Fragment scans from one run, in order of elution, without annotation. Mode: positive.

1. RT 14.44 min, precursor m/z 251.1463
peak	Ion m/z	INTENSITY
1	75.0266	0.08
2	89.0592	0.04
3	121.0274	0.10
4	129.0760	0.04
5	133.0822	0.05
6	139.0395	0.53
7	149.0243	0.18
8	156.9958	0.11
9	157.1056	0.05
10	163.0742	0.08
11	163.1113	0.05
12	177.0525	0.08
13	178.1016	0.03
14	178.9604	0.04
15	181.0719	0.07
16	187.0684	0.04
17	195.1147	0.03
18	205.0198	0.05
19	205.0799	0.04
20	205.1685	0.07
21	209.0800	0.09
22	209.0927	0.09
23	215.1234	0.04
24	233.1355	1.00

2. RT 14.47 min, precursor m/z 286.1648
peak	Ion m/z	INTENSITY
1	86.0605	0.16
2	123.1171	0.39
3	168.1381	0.32
4	168.1637	0.04
5	198.1314	0.17
6	200.1842	0.03
7	202.1041	0.06
8	226.0475	0.05
9	227.0296	0.04
10	227.1751	0.71
11	228.1767	0.85
12	245.1194	0.03
13	245.1519	0.08
14	258.2433	0.03
15	268.0495	0.05
16	268.0960	0.03
17	280.1393	0.15
18	286.1629	1.00

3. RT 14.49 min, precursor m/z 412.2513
peak	Ion m/z	INTENSITY
1	201.1104	1.00
2	202.1093	0.04
3	245.1400	0.16
4	289.1623	0.29
5	333.1765	0.05
6	377.2164	0.63
7	395.2219	0.09
8	395.2361	0.17
9	412.2468	0.14

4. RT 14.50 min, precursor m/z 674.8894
peak	Ion m/z	INTENSITY
1	89.0605	0.50
2	130.0635	0.36
3	131.0678	0.18
4	133.0851	0.94
5	177.1046	0.25
6	217.1068	0.69
7	243.1278	0.20
8	305.1549	0.28
9	305.1628	0.19
10	349.1769	0.94
11	376.1285	0.25
12	393.1878	0.19
13	393.2079	0.50
14	415.1940	0.32
15	419.2370	0.20
16	437.2172	0.29
17	437.2386	0.99
18	463.2553	0.27
19	477.2220	0.44
20	481.2394	0.23
21	481.2600	1.00
22	485.2310	0.28
23	525.2883	0.63
24	569.2924	0.25
25	569.3370	0.23
26	591.2805	0.62
27	613.3340	0.63

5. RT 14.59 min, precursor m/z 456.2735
peak	Ion m/z	INTENSITY
1	89.0620	0.41
2	91.0538	0.15
3	133.0859	0.25
4	195.1307	0.30
5	202.1134	0.16
6	215.1347	0.16
7	227.1283	0.29
8	250.1645	0.15
9	261.1190	0.45
10	284.1804	0.28
11	284.6851	0.24
12	289.1624	0.44
13	289.1735	0.72
14	335.2193	0.22
15	347.1997	0.38
16	347.2132	1.00
17	349.1856	0.27
18	393.1949	0.14
19	394.1965	0.19
20	394.2651	0.14
21	399.1786	0.19
22	401.1881	0.19
23	415.7176	0.42
24	421.2423	0.32
25	421.2514	0.21
26	437.2377	0.35
27	438.2413	0.15
28	456.2715	0.56

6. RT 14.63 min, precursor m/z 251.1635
peak	Ion m/z	INTENSITY
1	75.0266	0.11
2	117.0734	0.03
3	121.0282	0.14
4	129.0702	0.04
5	139.0390	0.50
6	149.0205	0.15
7	155.0889	0.05
8	157.1034	0.09
9	159.0846	0.06
10	159.1181	0.05
11	161.0164	0.04
12	163.0182	0.04
13	173.0987	0.03
14	175.1071	0.09
15	177.0548	0.11
16	177.1233	0.09
17	191.1390	0.06
18	193.1220	0.20
19	197.1427	0.04
20	205.1499	0.05
21	207.1546	0.05
22	209.0801	0.06
23	215.1124	0.05
24	215.1255	0.07
25	215.1450	0.05
26	233.1364	1.00
27	233.1774	0.04
28	251.1600	0.64

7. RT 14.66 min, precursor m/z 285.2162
peak	Ion m/z	INTENSITY
1	70.0672	0.10
2	123.0748	0.02
3	123.1170	0.02
4	141.0950	0.01
5	183.1462	0.07
6	188.1684	0.16
7	197.1409	0.02
8	203.1164	0.02
9	211.1426	0.03
10	221.1575	0.01
11	227.1712	0.02
12	257.2502	0.03
13	267.1049	0.03
14	267.1648	0.03
15	268.9874	0.01
16	285.2184	1.00

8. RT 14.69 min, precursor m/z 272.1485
peak	Ion m/z	INTENSITY
1	140.1064	1.00
2	158.1167	0.05
3	182.0430	0.03
4	226.0263	0.05
5	227.0381	0.18
6	228.0405	0.03
7	230.0931	0.06
8	230.2177	0.03
9	231.0290	0.22
10	245.0519	0.03
11	254.0400	0.03
12	254.1024	0.03
13	254.1808	0.06
14	255.1624	0.08

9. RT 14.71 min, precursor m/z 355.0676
peak	Ion m/z	INTENSITY
1	73.0475	0.06
2	123.1162	0.02
3	143.0968	0.02
4	187.0015	0.01
5	202.1145	0.03
6	263.1253	0.01
7	266.9984	0.34
8	281.0431	0.02
9	283.2043	0.02
10	301.6971	0.02
11	309.0927	0.01
12	309.1671	0.01
13	309.1974	0.01
14	319.7086	0.01
15	327.1682	0.01
16	337.1589	0.01
17	337.1964	0.02
18	355.0668	1.00

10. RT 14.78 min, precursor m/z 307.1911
peak	Ion m/z	INTENSITY
1	120.0817	0.06
2	166.0902	0.12
3	166.1003	0.03
4	191.1241	0.30
5	198.1508	0.06
6	202.1035	0.10
7	213.1421	0.09
8	216.1505	0.05
9	217.1305	0.05
10	217.1463	0.05
11	219.1519	0.08
12	221.1270	0.03
13	233.1538	0.06
14	241.1657	0.47
15	247.1877	0.07
16	249.1171	0.04
17	257.1486	0.07
18	261.1581	1.00
19	265.2052	0.16
20	279.1636	0.04
21	289.1831	0.05
22	289.2167	0.07
23	302.2034	0.09
24	307.1945	0.64

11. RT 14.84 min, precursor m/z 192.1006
peak	Ion m/z	INTENSITY
1	91.0579	0.01
2	116.9626	0.01
3	118.9384	0.04
4	121.0655	0.01
5	123.0083	0.07
6	130.9443	0.01
7	131.9415	0.01
8	131.9502	0.02
9	132.0918	0.03
10	134.0711	0.05
11	146.0065	0.07
12	146.1068	0.07
13	146.9734	0.13
14	148.0135	0.01
15	150.0508	0.02
16	174.0564	0.01
17	174.0999	0.12
18	192.1033	1.00

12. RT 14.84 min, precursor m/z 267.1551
peak	Ion m/z	INTENSITY
1	123.0035	0.08
2	123.0809	0.12
3	129.0786	0.11
4	151.0378	0.10
5	179.0422	0.06
6	179.1111	0.06
7	179.1440	0.05
8	181.0664	0.15
9	203.1440	0.10
10	207.0861	0.05
11	207.0938	0.07
12	209.1259	0.08
13	219.1474	0.08
14	221.0790	0.12
15	221.1000	0.11
16	221.1540	0.13
17	225.1064	0.21
18	226.0404	0.67
19	226.1050	0.06
20	231.1200	0.17
21	231.1344	0.08
22	239.1317	0.11
23	244.0449	0.07
24	249.0557	0.05
25	249.1316	1.00
26	249.1653	0.07
27	249.1848	0.10
28	249.2199	0.07

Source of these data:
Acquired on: TripleTOF 5600
Preparation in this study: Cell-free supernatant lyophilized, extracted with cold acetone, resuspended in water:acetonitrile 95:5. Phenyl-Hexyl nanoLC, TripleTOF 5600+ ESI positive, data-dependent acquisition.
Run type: pooled QC
Method: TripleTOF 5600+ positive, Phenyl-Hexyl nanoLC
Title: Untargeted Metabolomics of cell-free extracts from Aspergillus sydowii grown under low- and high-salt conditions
